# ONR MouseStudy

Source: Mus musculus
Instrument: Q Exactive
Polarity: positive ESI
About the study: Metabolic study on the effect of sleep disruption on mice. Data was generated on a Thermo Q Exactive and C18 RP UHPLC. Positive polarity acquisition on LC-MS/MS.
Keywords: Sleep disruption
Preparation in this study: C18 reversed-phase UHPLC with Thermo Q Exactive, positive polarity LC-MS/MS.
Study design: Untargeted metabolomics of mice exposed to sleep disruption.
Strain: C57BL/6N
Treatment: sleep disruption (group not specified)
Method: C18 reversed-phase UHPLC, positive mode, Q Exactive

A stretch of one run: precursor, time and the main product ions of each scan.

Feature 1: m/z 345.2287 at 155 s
DOMINANT, > 60 %: 81.0700 / 84.0809 / 93.0700 / 95.0856 / 107.0856 / 291.1947
MAJOR, 25–60 %: 57.0340 / 67.0546 / 69.0702 / 71.0494 / 79.0542 / 83.0494 / 83.0857 / 86.0963 / 95.0492 / 97.0649 / 109.0649 / 109.1011 / 119.0855 / 121.0646 / 123.0802 / 125.0960 / 133.1006 / 137.0961 / 205.1217 / 221.1544 / 273.1849 / 309.2057

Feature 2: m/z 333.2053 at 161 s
DOMINANT, > 60 %: 81.0700 / 84.0808 / 95.0854 / 105.0698 / 124.0754 / 269.1904 / 315.1320 / 315.1954
MAJOR, 25–60 %: 70.0655 / 72.0812 / 86.0966 / 93.0698 / 107.0856 / 109.1012 / 116.0707 / 119.0858 / 121.1013 / 131.0854 / 133.1013 / 145.1012 / 147.1169 / 159.1171 / 173.1325 / 227.1175 / 287.1380 / 287.2000 / 291.1340 / 297.1852

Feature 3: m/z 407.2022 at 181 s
DOMINANT, > 60 %: 407.2032
MAJOR, 25–60 %: 353.2482
MINOR, 5–25 %: 67.0545 / 70.0654 / 79.0543 / 81.0701 / 84.0810 / 86.0964 / 93.0699 / 95.0856 / 100.0757 / 105.0700 / 107.0852 / 109.1012 / 119.0855 / 121.1013 / 123.0802 / 131.0856 / 133.1012 / 135.1167 / 145.1012 / 147.1169 / 159.1165 / 161.1324 / 211.1483 / 213.1606 / 355.1172 / 371.2603

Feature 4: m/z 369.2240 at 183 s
DOMINANT, > 60 %: 369.2247
TRACE, ≤ 5 %: 70.0654 / 81.0701 / 84.0810 / 93.0701 / 95.0855 / 105.0697 / 107.0854 / 109.1012 / 119.0853 / 121.1012 / 124.0758 / 125.0834 / 131.0855 / 133.1009 / 135.1167 / 145.1009 / 148.1118 / 157.1018 / 210.1121 / 251.1795 / 285.0579 / 289.1525 / 319.0585 / 323.0917 / 333.2046 / 351.0867 / 351.2132

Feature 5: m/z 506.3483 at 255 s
DOMINANT, > 60 %: 81.0701 / 84.0810 / 95.0856 / 121.1012 / 133.1012 / 159.1171 / 161.1327 / 173.1330 / 175.1482 / 187.1483 / 191.1430 / 425.3050
MAJOR, 25–60 %: 93.0701 / 105.0699 / 107.0856 / 109.1014 / 111.0804 / 119.0856 / 135.1169 / 145.1011 / 147.1169 / 149.1326 / 185.1330 / 201.1638 / 215.1437 / 407.2950 / 487.3170 / 489.3218

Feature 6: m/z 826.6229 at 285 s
DOMINANT, > 60 %: 435.2482 / 436.3420
MAJOR, 25–60 %: 436.2511
MINOR, 5–25 %: 309.2569 / 355.2631 / 373.2737 / 391.2846 / 437.2563 / 437.3460 / 492.4053
TRACE, ≤ 5 %: 337.2509 / 392.2868 / 413.2657
